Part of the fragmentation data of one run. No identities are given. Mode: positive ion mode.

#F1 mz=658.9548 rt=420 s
133.093 100
247.220 63
177.122 54
89.065 52
291.248 48
121.072 34
144.085 29
407.228 22
166.100 21
124.088 20
451.256 19
165.100 18
495.286 18
102.074 17

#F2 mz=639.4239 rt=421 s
639.418 100
133.093 11
636.409 11
636.911 8
89.065 7
247.219 7
121.071 5
177.122 5
291.247 4
637.411 3
451.253 3
165.100 2
407.225 2
144.085 2

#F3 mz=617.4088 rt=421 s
617.403 100
614.394 12
133.093 10
614.896 8
89.065 6
247.219 6
121.071 5
177.121 5
615.398 4
291.246 4
319.240 4
144.084 3
451.254 2
165.100 2

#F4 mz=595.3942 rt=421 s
595.389 100
592.381 11
133.093 9
592.883 8
89.065 6
247.219 6
121.072 6
593.384 4
177.122 4
291.246 3
144.085 3
165.099 3
407.225 2
124.088 2

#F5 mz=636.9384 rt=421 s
133.093 100
247.219 68
89.065 64
291.247 51
177.122 46
121.072 44
337.123 41
144.084 28
166.100 25
451.255 23
407.226 22
147.088 22
338.126 20
495.284 19

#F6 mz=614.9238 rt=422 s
319.241 100
133.093 56
247.219 36
89.065 28
177.121 27
291.248 24
121.071 22
320.245 19
451.253 15
166.099 13
165.100 13
144.086 12
147.088 11
407.225 10

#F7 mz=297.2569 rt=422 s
169.131 100
95.090 40
81.074 27
109.107 26
155.150 23
135.123 17
93.075 13
107.091 12
170.134 10
67.059 8
79.058 7
127.118 7
123.122 7
121.107 7

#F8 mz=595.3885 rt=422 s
595.387 100
592.378 11
133.093 9
592.879 8
89.065 6
247.218 5
121.071 5
177.121 5
593.380 4
291.246 3
451.254 2
144.084 2
147.088 2
407.226 2

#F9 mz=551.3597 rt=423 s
551.358 100
548.349 13
548.851 10
133.093 8
89.065 7
121.071 6
549.355 5
247.218 5
177.120 5
451.251 3
291.245 2
407.227 2
124.088 2
147.089 2

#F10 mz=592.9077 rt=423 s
133.092 100
89.064 66
247.217 65
121.071 54
177.121 40
291.246 39
144.084 26
590.427 26
147.088 25
102.073 25
407.224 24
451.250 24
589.422 23
149.102 23

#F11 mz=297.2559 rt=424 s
183.146 100
95.090 33
169.167 30
169.130 26
109.106 25
81.074 21
251.248 16
184.151 9
135.123 9
155.149 8
93.074 8
121.107 8
141.134 7
79.059 6

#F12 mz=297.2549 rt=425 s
183.146 100
95.090 34
169.166 31
153.134 31
109.106 21
251.248 20
135.122 17
81.074 17
93.074 14
107.090 12
121.106 10
184.149 8
83.090 8
169.130 8

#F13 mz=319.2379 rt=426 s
319.238 100
149.066 16
150.070 12
77.044 6
105.040 6

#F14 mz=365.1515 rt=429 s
365.151 100
207.063 12
163.083 10
159.123 7
133.092 6
363.262 6
277.106 5
363.227 5
251.093 5
243.106 5

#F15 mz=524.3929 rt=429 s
184.081 100
104.111 25
524.395 20
521.333 15
522.330 7
185.085 7
133.092 6
341.321 6
506.381 4
89.064 4
121.071 4
125.005 3
241.226 3
258.119 3

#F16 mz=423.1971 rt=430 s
423.198 100
301.154 38
420.298 36
421.305 8
302.159 7
371.229 7
180.998 6
353.213 4
163.084 3
357.248 3
162.988 2
89.064 2
153.000 2
303.158 2

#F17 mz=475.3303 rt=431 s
473.367 100
475.329 100
472.318 27
472.822 12
89.064 11
133.092 10
177.120 5
427.342 3
473.276 3
241.228 2
109.106 2
85.104 2
277.109 2
105.039 2

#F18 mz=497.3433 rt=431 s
497.344 100
494.332 16
494.837 15
133.092 9
495.335 7
89.063 5
241.227 3
144.084 3
85.105 3
177.120 3
184.081 2
433.215 2
495.838 2
333.202 2

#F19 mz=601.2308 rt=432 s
601.231 100
381.111 25
233.088 20
479.188 8
382.114 5
133.092 5
177.119 2
89.064 2
234.092 2
599.387 2
480.192 2
365.149 2
163.084 1
261.120 1

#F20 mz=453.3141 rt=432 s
453.315 100
450.303 39
450.806 26
89.064 16
133.092 12
451.306 11
251.087 6
277.106 4
251.066 4
233.082 4
428.294 4
428.789 4
177.119 4
95.092 4

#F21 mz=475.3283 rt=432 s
475.327 100
473.365 43
472.319 26
472.822 18
133.093 7
89.064 6
177.120 4
251.093 3
85.105 3
71.090 2
277.110 2
429.357 2
144.082 2
450.303 2

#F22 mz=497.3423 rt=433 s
497.342 100
494.332 16
494.833 11
133.092 11
89.064 7
495.333 5
177.119 4
419.245 2
144.083 2
251.091 1
85.106 1
481.282 1
241.224 1
495.841 1

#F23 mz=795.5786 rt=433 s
795.580 100
793.562 2
133.091 1

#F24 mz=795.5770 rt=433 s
795.578 100
793.560 1
133.091 1
792.624 1

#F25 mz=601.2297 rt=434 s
601.230 100
381.110 23
233.088 19
479.187 12
382.114 5
480.194 4
133.092 4
89.063 3
234.092 2
177.118 2
261.121 1
599.382 1
149.066 1
409.145 1

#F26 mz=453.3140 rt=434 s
453.313 100
450.304 34
450.805 33
133.091 14
89.064 14
451.309 8
251.088 6
277.108 6
177.120 6
251.068 5
233.080 4
428.296 4
102.073 3
87.049 3

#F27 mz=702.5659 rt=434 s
133.092 100
177.120 57
702.567 48
89.064 46
685.539 28
221.148 14
686.537 12
315.303 10
134.095 9
503.328 9
99.121 8
117.096 7
265.174 7
365.150 7

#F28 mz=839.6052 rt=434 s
839.605 100
133.091 1
837.596 1
835.651 1
89.065 1
836.651 1
177.119 1

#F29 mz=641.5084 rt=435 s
133.091 100
89.064 61
177.118 42
639.435 39
85.105 17
221.149 12
117.095 8
459.298 7
71.090 6
315.300 6
443.365 5
144.083 5
149.064 5
113.136 5

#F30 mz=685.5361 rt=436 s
133.091 100
89.064 58
177.119 41
683.458 22
221.147 13
85.104 8
117.096 8
131.075 6
113.136 6
682.467 6
183.218 6
503.326 6
134.094 6
99.121 5

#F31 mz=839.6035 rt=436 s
839.604 100
133.091 1
837.589 1
89.064 1
835.648 1
177.119 1
836.654 1

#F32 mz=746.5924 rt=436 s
133.091 100
746.592 67
177.119 58
89.064 46
729.566 22
221.147 14
730.570 10
315.301 10
117.096 10
131.075 8
547.354 8
85.105 7
265.174 7
271.274 7

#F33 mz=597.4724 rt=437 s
133.089 100
89.063 67
177.117 38
595.396 25
85.104 17
381.106 14
221.145 10
149.064 10
233.085 9
71.088 8
415.266 7
87.047 7
134.093 7
127.151 7

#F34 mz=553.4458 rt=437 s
133.090 100
89.063 68
551.370 38
177.117 33
85.104 18
371.232 9
221.145 7
333.198 7
71.088 7
99.120 7
134.091 6
117.095 5
113.134 4
87.048 4

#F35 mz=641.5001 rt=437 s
133.089 100
89.063 58
177.117 43
85.105 18
639.425 16
221.143 9
71.089 7
178.120 6
134.091 6
113.136 6
315.297 5
117.093 5
131.074 4
175.102 4

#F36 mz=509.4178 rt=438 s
133.090 100
89.062 94
507.346 61
177.117 40
85.104 27
327.212 13
283.180 10
333.196 9
239.157 8
113.135 7
134.092 7
289.176 7
296.200 7
433.204 6

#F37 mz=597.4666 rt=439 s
133.087 100
89.062 59
177.115 51
85.103 17
595.387 10
221.142 9
134.091 9
71.088 8
117.093 7
87.047 7
415.261 6
183.214 6
113.136 6
111.118 5

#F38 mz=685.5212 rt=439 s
133.088 100
89.062 57
177.115 47
85.103 15
221.143 14
113.135 8
685.520 7
134.092 7
183.214 7
71.089 7
117.093 7
127.151 6
87.047 6
683.429 6

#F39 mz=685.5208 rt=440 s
133.088 100
89.062 55
177.115 46
85.103 14
183.212 9
113.135 9
127.150 9
683.434 8
221.141 7
131.072 6
71.088 6
315.296 6
175.099 6
134.091 6

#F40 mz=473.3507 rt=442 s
473.353 100
89.062 3
133.088 3
177.116 1
251.084 1
85.103 1
450.295 1
207.058 1

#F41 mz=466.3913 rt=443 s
89.061 100
133.088 80
85.103 33
177.115 31
71.088 19
283.179 16
333.192 12
289.165 8
377.224 8
111.118 7
318.208 7
134.091 7
421.354 6
135.119 5

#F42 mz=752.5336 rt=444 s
751.531 100
752.534 39

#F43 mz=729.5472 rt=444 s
133.088 100
89.062 62
177.115 48
183.214 12
221.141 10
127.149 9
85.103 9
87.047 9
315.293 8
134.091 7
117.092 7
271.268 7
227.241 6
71.088 6

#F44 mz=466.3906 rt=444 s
133.088 100
89.062 76
177.115 30
85.103 18
71.088 14
283.181 13
195.126 7
239.153 6
333.192 6
134.092 6
117.093 6
97.105 4
318.212 4
126.026 4

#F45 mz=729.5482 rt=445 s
133.088 100
89.062 57
177.115 44
183.213 14
85.103 10
117.093 10
221.142 9
134.091 8
113.134 7
127.151 7
131.072 6
271.266 6
315.293 6
87.047 5

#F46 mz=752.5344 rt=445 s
751.531 100
752.534 38

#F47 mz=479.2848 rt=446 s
219.008 100
137.002 40
191.014 18
133.088 15
237.020 11
89.061 11
200.998 9
293.082 8
220.012 7
349.148 7
275.070 6
283.181 6
177.114 6
193.065 5

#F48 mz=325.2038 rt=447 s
325.204 100
269.140 12
179.004 3
215.025 3
98.977 2
167.067 2
205.018 2
149.052 2

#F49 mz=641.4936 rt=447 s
133.088 100
325.203 62
89.062 53
337.110 45
177.115 42
183.214 14
326.206 13
85.103 10
134.091 9
338.115 9
221.142 9
117.093 8
127.150 7
71.087 6

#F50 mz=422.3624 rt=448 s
180.992 100
152.997 42
162.982 30
199.003 17
134.986 9
237.056 5
181.996 4
311.131 2
89.061 2
255.067 2
154.000 1
163.985 1
133.088 1
106.991 1

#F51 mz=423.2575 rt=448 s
180.992 100
152.997 44
162.982 34
199.003 17
134.986 11
237.056 5
181.996 4
163.985 2
311.130 1
154.000 1
255.067 1
171.008 1
182.997 1

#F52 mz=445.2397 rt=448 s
443.342 100
445.240 15
389.176 7
315.102 5
179.071 5
259.038 4
333.113 3
343.170 1
390.180 1
371.165 1
177.032 1

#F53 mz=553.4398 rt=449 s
89.062 100
133.088 100
340.225 55
177.115 48
340.726 17
85.104 16
183.214 13
71.088 10
127.150 9
371.234 8
134.092 7
117.093 6
99.118 6
327.208 6

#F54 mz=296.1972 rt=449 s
296.197 100
207.057 52
251.084 49
277.101 34
233.072 31
181.041 24
161.068 23
183.082 18
163.031 17
189.046 14
205.095 13
145.020 10
139.055 9
109.104 7

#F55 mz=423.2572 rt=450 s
180.992 100
152.997 51
162.982 37
199.003 17
134.986 12
181.996 5
237.056 4
154.000 2
163.985 1
171.008 1
255.067 1
311.130 1
106.991 1
89.062 1

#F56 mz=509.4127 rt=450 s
133.088 100
89.061 93
296.197 49
177.114 38
85.103 18
296.698 12
507.318 11
183.216 11
327.206 9
134.090 8
71.088 7
283.173 7
127.150 6
99.119 6

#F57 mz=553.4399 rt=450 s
133.088 100
89.062 87
177.115 46
85.103 19
340.224 17
183.214 13
71.088 10
127.151 8
134.092 7
117.093 7
90.065 6
221.140 5
318.211 5
340.726 5

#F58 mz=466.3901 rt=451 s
89.061 100
133.088 79
180.991 31
85.103 28
177.114 27
252.170 15
283.179 13
71.088 11
134.092 9
152.996 8
162.983 8
199.003 8
195.125 7
161.068 6

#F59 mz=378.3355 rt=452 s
89.061 100
133.088 57
195.124 47
85.103 34
71.088 16
151.099 10
145.102 8
159.119 8
196.126 7
177.114 6
134.090 5
69.072 5
230.158 4
147.123 4

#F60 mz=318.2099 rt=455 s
318.211 100
149.062 54
150.065 47
251.083 43
277.100 39
207.057 35
183.080 19
233.073 18
227.107 18
225.066 17
105.035 17
163.029 15
106.039 15
205.095 14

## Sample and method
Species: Homo sapiens
Mass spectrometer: maXis
Preparation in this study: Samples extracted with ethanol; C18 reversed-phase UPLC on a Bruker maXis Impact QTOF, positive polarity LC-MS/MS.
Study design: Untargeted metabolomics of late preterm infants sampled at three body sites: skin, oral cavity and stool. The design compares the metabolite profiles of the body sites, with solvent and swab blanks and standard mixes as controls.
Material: feces
Method: C18 RP-UPLC maXis Impact positive mode
Clinical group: healthy late preterm infant
Keywords: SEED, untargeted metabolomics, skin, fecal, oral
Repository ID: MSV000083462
